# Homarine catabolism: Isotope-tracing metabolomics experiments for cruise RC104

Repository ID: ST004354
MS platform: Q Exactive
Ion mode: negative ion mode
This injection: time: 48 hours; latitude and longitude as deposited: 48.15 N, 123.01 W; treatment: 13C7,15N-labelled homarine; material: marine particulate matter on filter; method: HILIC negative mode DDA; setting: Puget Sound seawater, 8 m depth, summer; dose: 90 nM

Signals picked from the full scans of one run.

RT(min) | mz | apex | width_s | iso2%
14.22 | 127.0501 | 1.5e4 | 12 | -
14.22 | 150.0298 | 1.4e4 | 15 | -
14.22 | 184.0620 | 1.3e4 | 11 | -
14.22 | 84.0190 | 1.3e4 | 14 | -
14.24 | 141.0002 | 6.4e4 | 7 | -
14.24 | 65.9972 | 2.5e4 | 11 | -
14.24 | 284.2672 | 1.3e4 | 44 | -
14.26 | 206.9517 | 1.2e5 | 101 | -
14.26 | 164.9384 | 2.2e4 | 63 | -
14.26 | 122.9663 | 1.6e4 | 93 | -
14.26 | 232.9236 | 1.5e4 | 11 | -
14.28 | 61.1148 | 6.3e4 | 7 | -
14.28 | 198.9553 | 4.4e4 | 97 | -
14.28 | 94.9917 | 4.0e4 | 23 | -
14.28 | 121.0282 | 3.0e4 | 11 | -
14.28 | 116.0190 | 1.6e4 | 14 | -
14.30 | 222.9142 | 1.8e4 | 23 | -
14.32 | 272.9239 | 3.9e4 | 80 | -
14.32 | 232.9642 | 1.4e4 | 23 | -
14.32 | 248.9649 | 1.4e4 | 8 | -
14.34 | 109.0758 | 1.6e4 | 24 | -
14.34 | 100.0026 | 1.6e4 | 28 | -
14.36 | 213.0715 | 1.0e5 | 168 | -
14.36 | 173.0823 | 2.1e4 | 15 | -
14.36 | 184.0065 | 2.1e4 | 32 | -
14.36 | 256.2359 | 1.8e4 | 11 | -
14.36 | 164.0455 | 1.5e4 | 11 | -
14.38 | 145.0508 | 7.5e4 | 13 | -
14.38 | 157.0509 | 5.3e4 | 8 | -
14.38 | 252.9207 | 3.7e4 | 4 | -
14.38 | 212.2364 | 2.6e4 | 17 | -
14.41 | 210.9072 | 4.4e4 | 5 | -
14.43 | 168.9802 | 9.3e4 | 4 | -
14.44 | 150.0662 | 5.4e4 | 20 | -
14.52 | 123.6810 | 1.2e5 | 9 | -
14.53 | 138.9347 | 1.2e5 | 7 | -
14.55 | 80.9638 | 1.2e5 | 10 | -
14.83 | 123.6600 | 9.3e4 | 15 | -
14.86 | 218.9047 | 1.1e5 | 16 | -
14.89 | 205.1592 | 1.1e5 | 320 | -
14.89 | 194.8768 | 1.1e5 | 10 | -
14.91 | 88.0391 | 1.1e5 | 5 | -
14.96 | 96.9147 | 9.8e4 | 8 | -
14.96 | 76.9687 | 7.5e4 | 20 | -
14.97 | 117.0181 | 8.1e4 | 7 | -
14.99 | 105.0445 | 1.1e5 | 19 | -
14.99 | 158.0072 | 7.6e4 | 84 | -
14.99 | 154.9645 | 5.8e4 | 9 | -
15.00 | 131.0352 | 1.2e5 | 4 | -
15.00 | 171.0666 | 1.2e5 | 10 | -
15.00 | 124.0504 | 8.8e4 | 5 | -
15.00 | 86.0234 | 8.0e4 | 14 | -
15.03 | 88.0391 | 9.4e4 | 12 | -
15.05 | 211.2786 | 8.4e4 | 6 | -
15.05 | 214.0738 | 6.3e4 | 4 | -
15.06 | 95.9789 | 6.7e4 | 15 | -
15.06 | 88.0027 | 6.1e4 | 10 | -
15.10 | 92.9586 | 6.2e4 | 56 | -
15.10 | 133.0507 | 6.1e4 | 8 | -
15.12 | 118.0398 | 6.9e4 | 9 | -
15.12 | 159.0666 | 6.7e4 | 13 | -
15.12 | 96.8910 | 4.4e4 | 10 | -
15.12 | 189.0773 | 3.7e4 | 9 | -
15.13 | 61.0038 | 5.5e4 | 10 | -
15.13 | 97.9718 | 4.2e4 | 14 | -
15.15 | 141.0003 | 7.7e4 | 47 | -
15.15 | 146.0349 | 2.6e4 | 6 | -
15.17 | 61.9980 | 6.4e4 | 10 | -
15.17 | 89.0231 | 4.0e4 | 9 | -
15.17 | 228.0694 | 2.7e4 | 44 | -
15.20 | 145.0509 | 1.1e5 | 5 | -
15.20 | 66.0084 | 5.3e4 | 5 | -
15.20 | 87.0187 | 2.2e4 | 14 | -
15.24 | 131.0349 | 3.3e4 | 6 | -
15.24 | 125.8988 | 2.7e4 | 5 | -
15.24 | 134.8637 | 2.2e4 | 29 | -
15.25 | 143.9778 | 2.0e4 | 35 | -
15.27 | 434.8005 | 3.8e4 | 12 | -
15.27 | 256.2359 | 2.3e4 | 11 | -
15.29 | 157.0509 | 5.4e4 | 7 | -
15.29 | 336.8335 | 5.0e4 | 23 | -
15.29 | 336.8459 | 3.2e4 | 14 | -
15.29 | 63.9912 | 2.0e4 | 51 | -
15.29 | 179.0567 | 2.0e4 | 12 | -
15.29 | 156.9023 | 1.3e4 | 7 | -
15.31 | 61.1151 | 8.4e4 | 7 | -
15.31 | 191.0189 | 7.7e4 | 12 | -
15.31 | 94.9917 | 4.9e4 | 18 | -
15.31 | 272.8542 | 3.4e4 | 29 | -
15.31 | 165.0183 | 2.9e4 | 15 | -
15.31 | 121.0282 | 2.9e4 | 11 | -
15.31 | 133.0130 | 2.5e4 | 16 | -
15.31 | 99.9688 | 2.1e4 | 15 | -
15.31 | 248.9728 | 1.6e4 | 31 | -
15.33 | 157.0106 | 1.6e4 | 20 | -
15.35 | 132.8667 | 3.8e4 | 44 | -
15.35 | 352.8109 | 2.6e4 | 17 | -
15.38 | 61.0167 | 5.1e4 | 11 | -
15.38 | 293.1756 | 1.8e4 | 38 | -
15.38 | 284.2673 | 1.5e4 | 62 | -
15.39 | 131.0350 | 8.7e4 | 5 | -
15.39 | 99.0186 | 4.9e4 | 20 | -
15.39 | 172.0619 | 2.7e4 | 12 | -
15.39 | 96.7127 | 2.6e4 | 15 | -
15.39 | 376.8132 | 1.5e4 | 32 | -
15.42 | 116.0241 | 2.7e4 | 12 | -
15.42 | 128.9668 | 1.8e4 | 9 | -
15.42 | 392.7909 | 1.6e4 | 17 | -
15.42 | 108.0383 | 1.4e4 | 13 | -
15.44 | 94.9556 | 1.7e4 | 42 | -
15.44 | 292.9135 | 1.5e4 | 7 | -
15.49 | 94.9917 | 5.1e4 | 6 | -
15.49 | 338.8303 | 1.3e4 | 13 | -
15.51 | 125.8987 | 2.0e4 | 42 | -
15.52 | 61.0167 | 4.1e4 | 4 | -
15.52 | 258.8741 | 1.6e4 | 18 | -
15.52 | 374.7928 | 1.5e4 | 12 | -
15.52 | 211.0664 | 1.3e4 | 18 | -
15.55 | 76.9867 | 1.7e4 | 14 | -
15.57 | 238.8782 | 4.1e4 | 51 | -
15.57 | 61.0363 | 2.4e4 | 9 | -
15.57 | 358.8154 | 1.5e4 | 27 | -
15.59 | 211.2789 | 5.7e4 | 15 | -
15.59 | 296.8691 | 2.3e4 | 24 | -
15.59 | 158.9335 | 1.6e4 | 26 | -
15.59 | 257.8774 | 1.5e4 | 13 | -
15.61 | 61.1150 | 8.8e4 | 13 | -
15.61 | 210.9073 | 5.4e4 | 107 | -
15.61 | 212.8740 | 5.1e4 | 16 | -
15.61 | 356.8238 | 2.0e4 | 24 | -
15.65 | 143.9145 | 3.1e4 | 14 | -
15.65 | 104.0241 | 1.6e4 | 16 | -
15.70 | 118.0398 | 8.3e4 | 22 | -
15.70 | 110.0347 | 7.3e4 | 10 | -
15.70 | 162.0663 | 6.6e4 | 9 | -
15.70 | 90.0084 | 4.7e4 | 10 | -
15.70 | 96.9760 | 4.0e4 | 8 | -
15.70 | 119.0238 | 3.5e4 | 5 | -
15.70 | 133.0395 | 3.5e4 | 7 | -
15.70 | 149.0457 | 3.4e4 | 19 | -
15.70 | 89.0132 | 2.7e4 | 11 | -
15.70 | 67.0288 | 2.5e4 | 9 | -
15.70 | 94.0033 | 2.1e4 | 5 | -
15.70 | 132.0191 | 2.0e4 | 7 | -
15.70 | 161.0823 | 1.9e4 | 8 | -
15.70 | 107.0367 | 1.9e4 | 19 | -
15.70 | 188.0569 | 1.8e4 | 5 | -
15.70 | 151.0503 | 1.8e4 | 10 | -
15.70 | 92.0321 | 1.7e4 | 64 | -
15.70 | 158.0461 | 1.6e4 | 13 | -
15.70 | 178.0613 | 1.6e4 | 22 | -
15.70 | 160.0619 | 1.4e4 | 21 | -
15.70 | 76.0027 | 1.4e4 | 10 | -
15.72 | 162.8924 | 1.6e4 | 10 | -
15.74 | 61.0167 | 6.4e4 | 8 | -
15.74 | 212.2365 | 2.0e4 | 35 | -
15.74 | 211.9106 | 1.7e4 | 38 | -
15.74 | 215.0821 | 1.5e4 | 50 | -
15.78 | 354.8596 | 1.3e4 | 73 | -
15.80 | 212.8742 | 5.1e4 | 17 | -
15.80 | 96.7126 | 1.5e4 | 14 | -
15.82 | 61.1150 | 8.5e4 | 9 | -
15.82 | 211.2785 | 4.9e4 | 14 | -
15.82 | 146.0447 | 1.6e4 | 27 | -
15.82 | 141.9652 | 1.4e4 | 19 | -
15.84 | 141.0002 | 6.3e4 | 11 | -
15.84 | 212.1324 | 3.1e4 | 14 | -
15.84 | 235.1208 | 1.7e4 | 50 | -
15.87 | 154.0863 | 1.4e4 | 37 | -
15.89 | 134.8934 | 2.7e4 | 12 | -
15.89 | 194.9050 | 1.3e4 | 22 | -
15.91 | 145.0508 | 1.1e5 | 7 | -
15.91 | 61.0007 | 1.1e5 | 15 | -
15.91 | 151.0614 | 1.5e4 | 36 | -
15.91 | 142.0399 | 1.4e4 | 10 | -
15.93 | 121.0282 | 2.8e4 | 9 | -
15.97 | 194.9298 | 1.0e5 | 117 | -
15.97 | 96.9761 | 3.8e4 | 12 | -
15.97 | 221.1539 | 1.4e4 | 33 | -
15.97 | 183.0668 | 1.3e4 | 65 | -
15.99 | 61.0004 | 1.0e5 | 8 | -
15.99 | 185.0824 | 1.6e4 | 27 | -
15.99 | 207.9523 | 1.6e4 | 23 | -
16.01 | 274.9153 | 1.5e4 | 75 | -
16.04 | 141.0002 | 6.3e4 | 10 | -
16.04 | 121.0281 | 2.9e4 | 8 | -
16.06 | 158.9553 | 1.6e4 | 73 | -
16.06 | 174.0775 | 1.3e4 | 41 | -
16.08 | 61.1149 | 8.7e4 | 6 | -
16.08 | 212.8741 | 4.8e4 | 10 | -
16.08 | 125.8988 | 1.7e4 | 63 | -
16.08 | 61.0255 | 1.7e4 | 55 | -
16.10 | 211.2782 | 5.0e4 | 8 | -
16.10 | 196.9274 | 3.5e4 | 82 | -
16.10 | 94.0033 | 2.1e4 | 18 | -
16.10 | 226.8850 | 1.7e4 | 35 | -
16.12 | 76.0027 | 2.2e4 | 12 | -
16.12 | 132.0191 | 1.6e4 | 27 | -
16.12 | 61.0140 | 1.6e4 | 31 | -
16.14 | 143.9144 | 4.2e4 | 53 | -
